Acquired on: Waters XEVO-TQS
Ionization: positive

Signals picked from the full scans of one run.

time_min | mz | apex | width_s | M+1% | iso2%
6.10 | 189.531 | 2.6e6 | 13 | - | -
6.10 | 162.137 | 2.5e6 | 13 | - | -
6.10 | 148.056 | 2.5e6 | 16 | - | -
6.10 | 195.228 | 2.4e6 | 8 | - | -
6.10 | 228.830 | 2.3e6 | 10 | - | -
6.10 | 202.972 | 2.3e6 | 22 | - | -
6.12 | 161.369 | 3.4e6 | 12 | - | -
6.12 | 174.234 | 2.7e6 | 16 | - | -
6.12 | 288.739 | 2.7e6 | 22 | - | -
6.12 | 134.999 | 2.4e6 | 13 | - | -
6.12 | 287.971 | 2.4e6 | 7 | - | -
6.13 | 148.312 | 2.7e6 | 6 | - | -
6.13 | 129.750 | 2.4e6 | 23 | - | -
6.13 | 133.143 | 2.4e6 | 7 | - | -
6.13 | 134.039 | 1.7e6 | 6 | - | -
6.17 | 207.133 | 3.3e6 | 12 | - | -
6.17 | 121.750 | 3.0e6 | 18 | - | -
6.17 | 181.275 | 2.6e6 | 8 | - | -
6.17 | 178.842 | 2.2e6 | 7 | - | -
6.17 | 129.942 | 2.1e6 | 6 | - | -
6.18 | 177.690 | 2.7e6 | 7 | - | -
6.18 | 228.766 | 2.6e6 | 8 | - | -
6.18 | 129.622 | 2.6e6 | 15 | - | -
6.18 | 128.150 | 2.5e6 | 10 | - | -
6.18 | 127.766 | 2.1e6 | 14 | - | -
6.20 | 149.592 | 3.7e6 | 56 | - | -
6.20 | 60.433 | 3.5e6 | 106 | - | -
6.20 | 134.615 | 2.6e6 | 21 | - | -
6.20 | 116.949 | 2.5e6 | 18 | - | -
6.20 | 89.043 | 2.5e6 | 6 | - | -
6.20 | 206.813 | 2.3e6 | 11 | - | -
6.20 | 192.283 | 2.3e6 | 12 | - | -
6.20 | 130.134 | 1.7e6 | 7 | - | -
6.22 | 216.605 | 2.9e6 | 5 | - | -
6.22 | 288.803 | 2.7e6 | 16 | - | -
6.22 | 142.999 | 2.6e6 | 21 | - | -
6.22 | 88.659 | 2.5e6 | 14 | - | -
6.23 | 175.834 | 3.7e6 | 40 | - | -
6.23 | 190.299 | 3.3e6 | 14 | - | -
6.23 | 288.931 | 3.3e6 | 14 | - | -
6.23 | 149.464 | 3.0e6 | 13 | - | -
6.23 | 149.336 | 2.8e6 | 20 | - | -
6.23 | 128.086 | 2.8e6 | 11 | - | -
6.23 | 174.298 | 2.6e6 | 24 | - | -
6.23 | 147.992 | 2.5e6 | 9 | - | -
6.25 | 253.856 | 2.9e6 | 8 | - | -
6.25 | 148.120 | 2.8e6 | 7 | - | -
6.25 | 194.652 | 2.8e6 | 39 | - | -
6.25 | 122.070 | 2.7e6 | 6 | - | -
6.25 | 124.630 | 2.5e6 | 18 | - | -
6.25 | 138.391 | 2.3e6 | 9 | - | -
6.25 | 86.931 | 2.2e6 | 16 | - | -
6.25 | 161.817 | 2.1e6 | 11 | - | -
6.27 | 256.673 | 2.8e6 | 28 | - | -
6.27 | 130.198 | 2.7e6 | 10 | - | -
6.27 | 195.164 | 2.5e6 | 12 | - | -
6.27 | 124.822 | 2.4e6 | 18 | - | -
6.27 | 183.963 | 2.3e6 | 11 | - | -
6.28 | 254.112 | 3.5e6 | 16 | - | -
6.28 | 254.176 | 2.9e6 | 12 | - | -
6.28 | 147.864 | 2.8e6 | 8 | - | -
6.28 | 219.358 | 2.5e6 | 10 | - | -
6.28 | 229.022 | 2.5e6 | 18 | - | -
6.28 | 130.262 | 2.3e6 | 10 | - | -
6.28 | 288.611 | 2.3e6 | 7 | - | -
6.28 | 404.844 | 2.1e6 | 8 | - | -
6.30 | 253.728 | 3.6e6 | 12 | - | -
6.30 | 121.942 | 3.5e6 | 11 | - | -
6.30 | 206.749 | 3.1e6 | 31 | - | -
6.30 | 216.477 | 2.9e6 | 9 | - | -
6.30 | 279.330 | 2.8e6 | 9 | - | -
6.30 | 177.818 | 2.6e6 | 8 | - | -
6.30 | 161.945 | 2.3e6 | 14 | - | -
6.30 | 124.950 | 2.3e6 | 9 | - | -
6.32 | 194.780 | 3.5e6 | 31 | - | -
6.32 | 139.223 | 3.5e6 | 25 | - | -
6.32 | 194.908 | 3.4e6 | 56 | - | -
6.32 | 119.510 | 3.4e6 | 22 | - | -
6.32 | 110.805 | 3.2e6 | 10 | - | -
6.32 | 147.672 | 2.9e6 | 16 | - | -
6.33 | 226.334 | 3.7e6 | 19 | - | -
6.33 | 161.305 | 3.4e6 | 102 | - | -
6.33 | 132.055 | 2.0e6 | 10 | - | -
6.35 | 226.270 | 3.3e6 | 13 | - | -
6.35 | 176.154 | 3.3e6 | 6 | - | -
6.35 | 190.171 | 3.2e6 | 27 | - | -
6.35 | 127.958 | 3.1e6 | 22 | - | -
6.35 | 182.043 | 2.7e6 | 12 | - | -
6.35 | 75.346 | 2.5e6 | 10 | - | -
6.35 | 256.993 | 2.4e6 | 11 | - | -
6.35 | 135.063 | 2.4e6 | 10 | - | -
6.35 | 127.766 | 2.3e6 | 6 | - | -
6.35 | 137.495 | 2.1e6 | 12 | - | -
6.37 | 191.451 | 3.7e6 | 7 | - | -
6.37 | 256.545 | 3.0e6 | 29 | - | -
6.37 | 124.886 | 2.8e6 | 10 | - | -
6.37 | 132.759 | 2.7e6 | 16 | - | -
6.37 | 189.467 | 2.7e6 | 10 | - | -
6.37 | 256.929 | 2.7e6 | 23 | - | -
6.37 | 142.679 | 2.6e6 | 14 | - | -
6.37 | 191.515 | 2.6e6 | 7 | - | -
6.37 | 116.501 | 2.4e6 | 10 | - | -
6.38 | 226.206 | 3.7e6 | 31 | - | -
6.38 | 254.240 | 3.6e6 | 10 | - | -
6.38 | 173.466 | 3.6e6 | 86 | - | -
6.38 | 190.299 | 3.1e6 | 13 | - | -
6.38 | 253.664 | 2.8e6 | 13 | - | -
6.38 | 121.238 | 2.7e6 | 7 | - | -
6.38 | 159.321 | 2.7e6 | 25 | - | -
6.38 | 184.091 | 2.4e6 | 8 | - | -
6.38 | 195.228 | 2.3e6 | 16 | - | -
6.38 | 139.415 | 1.9e6 | 8 | - | -
6.40 | 172.570 | 2.9e6 | 53 | - | -
6.40 | 116.693 | 2.7e6 | 20 | - | -
6.40 | 139.927 | 2.6e6 | 14 | - | -
6.40 | 225.566 | 2.5e6 | 15 | - | -
6.40 | 256.737 | 2.5e6 | 12 | - | -
6.40 | 119.446 | 2.3e6 | 20 | - | -
6.40 | 120.278 | 2.3e6 | 15 | - | -
6.40 | 239.839 | 2.2e6 | 10 | - | -
6.40 | 175.706 | 2.2e6 | 14 | - | -
6.42 | 142.871 | 2.8e6 | 13 | - | -
6.42 | 194.972 | 2.7e6 | 28 | - | -
6.42 | 111.189 | 2.6e6 | 6 | - | -
6.43 | 175.386 | 3.7e6 | 18 | - | -
6.43 | 190.107 | 3.7e6 | 40 | - | -
6.43 | 161.369 | 3.1e6 | 14 | - | -
6.43 | 256.801 | 2.6e6 | 8 | - | -
6.43 | 111.061 | 2.0e6 | 10 | - | -
6.45 | 133.015 | 3.1e6 | 8 | - | -
6.45 | 175.642 | 2.9e6 | 53 | - | -
6.45 | 195.164 | 2.4e6 | 12 | - | -
6.45 | 133.207 | 2.3e6 | 6 | - | -
6.47 | 147.352 | 3.5e6 | 9 | - | -
6.47 | 175.322 | 2.3e6 | 11 | - | -
6.47 | 207.133 | 2.1e6 | 7 | - | -
6.48 | 225.822 | 3.4e6 | 20 | - | -
6.50 | 122.070 | 2.4e6 | 12 | - | -
6.50 | 143.191 | 2.4e6 | 6 | - | -
6.50 | 175.578 | 2.3e6 | 8 | - | -
6.52 | 192.091 | 3.1e6 | 61 | - | -
6.52 | 121.878 | 2.8e6 | 20 | - | -
6.52 | 272.738 | 2.7e6 | 15 | - | -
6.52 | 229.086 | 2.6e6 | 7 | - | -
6.53 | 256.609 | 3.3e6 | 7 | - | -
6.53 | 405.036 | 2.4e6 | 11 | - | -
6.53 | 161.753 | 2.3e6 | 9 | - | -
6.53 | 138.071 | 2.3e6 | 6 | - | -
6.53 | 129.878 | 2.2e6 | 5 | - | -
6.53 | 192.219 | 2.2e6 | 11 | - | -
6.53 | 206.685 | 2.1e6 | 8 | - | -
6.55 | 138.455 | 3.4e6 | 17 | - | -
6.55 | 122.006 | 3.0e6 | 13 | - | -
6.55 | 288.739 | 2.9e6 | 21 | - | -
6.55 | 278.370 | 2.9e6 | 10 | - | -
6.57 | 139.607 | 2.7e6 | 18 | - | -
6.57 | 217.245 | 2.6e6 | 9 | - | -
6.57 | 117.013 | 2.5e6 | 20 | - | -
6.58 | 191.963 | 3.8e6 | 44 | - | -
6.58 | 129.750 | 3.2e6 | 21 | - | -
6.58 | 121.686 | 3.1e6 | 15 | - | -
6.58 | 189.403 | 2.6e6 | 6 | - | -
6.58 | 102.740 | 2.6e6 | 8 | - | -
6.60 | 132.823 | 3.8e6 | 14 | - | -
6.60 | 132.631 | 3.5e6 | 18 | - | -
6.60 | 177.818 | 2.6e6 | 19 | - | -
6.60 | 217.309 | 2.5e6 | 7 | - | -
6.60 | 238.751 | 2.4e6 | 7 | - | -
6.60 | 128.150 | 2.4e6 | 22 | - | -
6.60 | 405.228 | 2.4e6 | 8 | - | -
6.60 | 177.370 | 2.0e6 | 13 | - | -
6.62 | 189.787 | 3.3e6 | 102 | - | -
6.62 | 133.079 | 3.0e6 | 12 | - | -
6.62 | 147.928 | 2.5e6 | 11 | - | -
6.62 | 164.633 | 2.4e6 | 14 | - | -
6.62 | 260.641 | 2.4e6 | 10 | - | -
6.62 | 256.353 | 2.2e6 | 7 | - | -
6.62 | 111.125 | 1.8e6 | 14 | - | -
6.63 | 139.735 | 3.3e6 | 12 | - | -
6.63 | 239.903 | 2.5e6 | 7 | - | -
6.63 | 139.351 | 2.4e6 | 13 | - | -
6.63 | 140.119 | 2.4e6 | 7 | - | -
6.65 | 111.189 | 2.8e6 | 7 | - | -
6.65 | 177.306 | 2.8e6 | 4 | - | -
6.65 | 206.813 | 2.2e6 | 7 | - | -
6.67 | 129.814 | 3.8e6 | 21 | - | -
6.67 | 194.588 | 3.3e6 | 23 | - | -
6.67 | 120.470 | 2.8e6 | 14 | - | -
6.67 | 102.868 | 2.8e6 | 6 | - | -
6.67 | 130.070 | 2.6e6 | 19 | - | -
6.67 | 189.467 | 2.3e6 | 15 | - | -
6.67 | 191.579 | 2.2e6 | 5 | - | -
6.67 | 139.223 | 2.0e6 | 9 | - | -
6.68 | 175.386 | 3.4e6 | 17 | - | -
6.68 | 288.995 | 3.3e6 | 20 | - | -
6.68 | 387.051 | 2.1e6 | 7 | - | -
6.70 | 189.659 | 3.6e6 | 66 | - | -
6.70 | 142.999 | 3.1e6 | 11 | - | -
6.70 | 190.171 | 3.0e6 | 9 | - | -
6.70 | 175.514 | 2.2e6 | 5 | - | -
